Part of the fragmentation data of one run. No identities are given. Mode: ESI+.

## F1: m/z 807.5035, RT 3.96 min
405.260 <1.000>
387.253 <0.929>
403.253 <0.785>
406.264 <0.446>
427.245 <0.342>
369.242 <0.273>
367.220 <0.266>
401.228 <0.244>
404.251 <0.233>
341.244 <0.153>
388.250 <0.151>
349.215 <0.142>
351.231 <0.137>
352.230 <0.131>

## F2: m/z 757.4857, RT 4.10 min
353.230 <1.000>
354.237 <0.219>
352.236 <0.133>
427.234 <0.131>
154.951 <0.115>
531.258 <0.115>
151.079 <0.096>
260.162 <0.096>
275.173 <0.096>
344.175 <0.093>
345.966 <0.093>
698.234 <0.091>
755.393 <0.091>
81.071 <0.085>

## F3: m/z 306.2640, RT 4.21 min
306.264 <1.000>
214.212 <0.160>
304.243 <0.157>
122.083 <0.138>
171.013 <0.116>
245.237 <0.105>
136.117 <0.097>
200.205 <0.097>
243.054 <0.097>
258.234 <0.094>
304.182 <0.091>
137.128 <0.088>
272.822 <0.088>
285.135 <0.086>

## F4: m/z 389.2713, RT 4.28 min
353.244 <1.000>
369.242 <0.694>
389.267 <0.617>
351.232 <0.467>
371.261 <0.448>
335.234 <0.406>
387.252 <0.365>
370.246 <0.352>
372.267 <0.277>
271.168 <0.271>
193.125 <0.267>
354.249 <0.238>
241.160 <0.187>
199.142 <0.181>

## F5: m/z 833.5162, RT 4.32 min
429.262 <1.000>
427.247 <0.423>
430.265 <0.244>
407.280 <0.200>
353.246 <0.116>
428.251 <0.114>
833.518 <0.101>
389.269 <0.096>
424.305 <0.085>
408.283 <0.062>
371.258 <0.061>
629.393 <0.056>
447.272 <0.046>

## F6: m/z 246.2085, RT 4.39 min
184.170 <1.000>
185.174 <0.287>
156.175 <0.245>
124.092 <0.153>
227.163 <0.122>
237.122 <0.113>
140.965 <0.101>
193.100 <0.095>
218.216 <0.095>
227.217 <0.092>
205.033 <0.089>
95.084 <0.080>
146.046 <0.080>
206.138 <0.076>

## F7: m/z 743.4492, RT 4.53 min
383.220 <1.000>
367.230 <0.239>
384.221 <0.218>
385.240 <0.154>
379.264 <0.062>
560.318 <0.047>
743.451 <0.043>

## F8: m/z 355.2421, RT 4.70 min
130.055 <1.000>
253.163 <0.698>
137.095 <0.650>
353.214 <0.650>
171.078 <0.635>
125.046 <0.587>
336.248 <0.587>
183.077 <0.524>
131.086 <0.492>
183.147 <0.476>
120.090 <0.460>
123.081 <0.444>
294.135 <0.413>
251.119 <0.397>

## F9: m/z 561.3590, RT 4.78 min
561.367 <1.000>
148.076 <0.186>
535.045 <0.133>
124.079 <0.126>
505.177 <0.123>
501.218 <0.113>
347.251 <0.110>
213.005 <0.106>
558.364 <0.106>
88.040 <0.100>
161.101 <0.100>
342.169 <0.096>
133.101 <0.093>
369.288 <0.093>

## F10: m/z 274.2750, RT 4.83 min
274.277 <1.000>
106.089 <0.063>
143.091 <0.051>
198.093 <0.049>
210.990 <0.047>
88.072 <0.043>
243.119 <0.043>
148.000 <0.041>
228.230 <0.037>
105.075 <0.033>
251.917 <0.033>

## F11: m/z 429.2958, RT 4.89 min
286.193 <1.000>
174.106 <0.826>
241.159 <0.768>
215.083 <0.754>
272.186 <0.696>
323.248 <0.652>
133.062 <0.638>
413.269 <0.623>
288.207 <0.609>
155.086 <0.565>
388.159 <0.551>
412.270 <0.551>
199.154 <0.536>
268.183 <0.536>

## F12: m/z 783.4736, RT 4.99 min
783.467 <1.000>
355.264 <0.205>
171.143 <0.184>
172.142 <0.174>
781.322 <0.142>
373.277 <0.135>
764.384 <0.080>
587.237 <0.078>
199.153 <0.076>
391.282 <0.074>
421.199 <0.072>
540.357 <0.070>
710.437 <0.070>
389.178 <0.066>

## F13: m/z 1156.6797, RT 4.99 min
1156.689 <1.000>
343.130 <0.361>
425.236 <0.348>
556.333 <0.233>
538.320 <0.167>
214.082 <0.164>
489.281 <0.151>
946.538 <0.141>
232.083 <0.138>
155.068 <0.134>
858.498 <0.128>
265.139 <0.121>
427.213 <0.121>
1139.661 <0.121>

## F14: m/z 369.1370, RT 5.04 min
177.055 <1.000>
369.134 <0.695>
285.112 <0.543>
145.029 <0.304>
161.060 <0.168>
245.081 <0.150>
219.067 <0.137>
175.077 <0.110>
151.076 <0.108>
286.116 <0.086>
178.058 <0.080>
253.087 <0.079>
149.060 <0.074>
151.040 <0.054>

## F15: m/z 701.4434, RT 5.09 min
389.268 <1.000>
353.249 <0.340>
371.260 <0.258>
390.275 <0.258>
335.239 <0.184>
407.283 <0.098>
175.114 <0.067>
354.251 <0.063>
391.280 <0.055>
229.161 <0.054>
336.249 <0.054>
199.150 <0.049>
313.216 <0.049>
406.292 <0.047>

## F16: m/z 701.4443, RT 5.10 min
389.269 <1.000>
353.250 <0.335>
390.275 <0.246>
335.238 <0.224>
371.259 <0.127>
354.251 <0.107>
407.278 <0.083>
372.262 <0.059>
336.237 <0.057>
143.086 <0.054>
241.158 <0.054>
406.303 <0.053>
317.222 <0.045>
195.139 <0.042>

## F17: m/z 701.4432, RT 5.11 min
389.269 <1.000>
390.274 <0.255>
353.247 <0.193>
335.236 <0.091>
371.259 <0.084>
407.283 <0.081>
354.255 <0.065>
372.261 <0.062>
406.297 <0.054>
157.104 <0.045>
229.157 <0.041>

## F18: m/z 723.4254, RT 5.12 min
411.253 <1.000>
437.194 <0.984>
438.193 <0.310>
412.258 <0.244>
439.196 <0.069>
321.125 <0.052>
390.270 <0.046>
635.380 <0.042>

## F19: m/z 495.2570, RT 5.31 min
495.254 <1.000>
493.232 <0.125>
315.193 <0.123>
119.084 <0.110>
437.188 <0.108>
133.103 <0.106>
435.241 <0.099>
240.986 <0.092>
378.198 <0.086>
105.070 <0.083>
437.232 <0.081>
184.077 <0.079>
375.203 <0.077>
405.154 <0.075>

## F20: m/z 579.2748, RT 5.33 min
579.278 <1.000>
339.193 <0.261>
519.251 <0.226>
259.203 <0.206>
400.228 <0.152>
459.243 <0.139>
401.230 <0.132>
521.275 <0.119>
175.144 <0.110>
86.098 <0.106>
144.076 <0.106>
173.132 <0.103>
224.173 <0.103>
221.145 <0.100>

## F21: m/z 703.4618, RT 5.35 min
355.263 <1.000>
373.275 <0.938>
337.254 <0.285>
356.265 <0.235>
374.275 <0.138>
371.165 <0.084>
357.284 <0.078>
357.149 <0.077>
285.182 <0.061>
338.256 <0.058>
129.071 <0.057>
201.164 <0.052>
173.134 <0.049>
159.117 <0.045>

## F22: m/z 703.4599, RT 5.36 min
355.265 <1.000>
373.274 <0.680>
337.254 <0.263>
374.279 <0.226>
356.268 <0.171>
319.242 <0.096>
338.259 <0.095>
159.118 <0.082>
345.204 <0.080>
285.189 <0.065>
255.207 <0.064>
213.166 <0.059>
81.070 <0.041>

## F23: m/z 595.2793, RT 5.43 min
595.273 <1.000>
535.248 <0.200>
308.261 <0.137>
257.202 <0.122>
273.185 <0.110>
415.219 <0.105>
556.265 <0.100>
143.090 <0.093>
163.073 <0.090>
536.260 <0.090>
452.309 <0.088>
535.064 <0.088>
89.061 <0.086>
228.076 <0.083>

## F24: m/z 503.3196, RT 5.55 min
503.320 <1.000>
201.165 <0.107>
145.103 <0.013>
199.169 <0.012>
202.169 <0.011>
458.167 <0.010>
261.185 <0.008>
459.165 <0.008>
435.159 <0.008>
500.363 <0.007>
159.116 <0.007>
501.269 <0.006>
178.120 <0.006>
200.163 <0.006>

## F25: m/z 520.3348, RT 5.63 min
520.342 <1.000>
184.072 <0.708>
104.108 <0.666>
502.317 <0.192>
449.170 <0.118>
149.131 <0.107>
479.342 <0.102>
341.209 <0.100>
203.163 <0.094>
203.192 <0.089>
473.177 <0.089>
175.113 <0.087>
185.079 <0.085>
503.338 <0.082>

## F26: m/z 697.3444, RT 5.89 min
697.350 <1.000>
695.369 <0.755>
637.321 <0.314>
635.349 <0.261>
575.323 <0.235>
694.443 <0.207>
517.300 <0.164>
694.350 <0.157>
577.296 <0.156>
118.097 <0.129>
576.327 <0.118>
131.090 <0.113>
385.193 <0.109>
315.231 <0.103>

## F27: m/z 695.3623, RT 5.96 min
695.360 <1.000>
637.310 <0.281>
385.182 <0.228>
693.351 <0.216>
457.248 <0.135>
615.326 <0.135>
455.284 <0.134>
635.342 <0.127>
133.089 <0.124>
577.293 <0.124>
576.320 <0.119>
575.317 <0.116>
636.344 <0.112>
117.071 <0.094>

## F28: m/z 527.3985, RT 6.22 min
227.202 <1.000>
509.369 <0.165>
228.204 <0.154>
510.371 <0.051>
133.086 <0.046>
527.398 <0.043>

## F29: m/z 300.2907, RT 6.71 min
300.294 <1.000>
298.355 <0.235>
263.241 <0.214>
282.286 <0.163>
119.084 <0.154>
81.070 <0.123>
233.179 <0.114>
283.296 <0.108>
93.069 <0.102>
129.098 <0.084>
139.142 <0.081>
182.165 <0.081>
121.099 <0.078>
298.736 <0.075>

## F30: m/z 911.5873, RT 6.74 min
911.589 <1.000>
909.452 <0.154>
255.233 <0.135>
256.236 <0.077>
849.431 <0.060>
133.088 <0.059>
907.639 <0.046>
609.349 <0.032>
850.424 <0.031>
199.149 <0.029>
731.435 <0.027>
908.442 <0.027>
908.578 <0.026>
669.353 <0.025>

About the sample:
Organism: Homo sapiens
Instrument: maXis impact HD
Sample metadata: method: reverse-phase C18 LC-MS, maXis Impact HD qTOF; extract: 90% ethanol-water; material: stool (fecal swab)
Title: American Gut Phase 1 - Metabolomics
Repository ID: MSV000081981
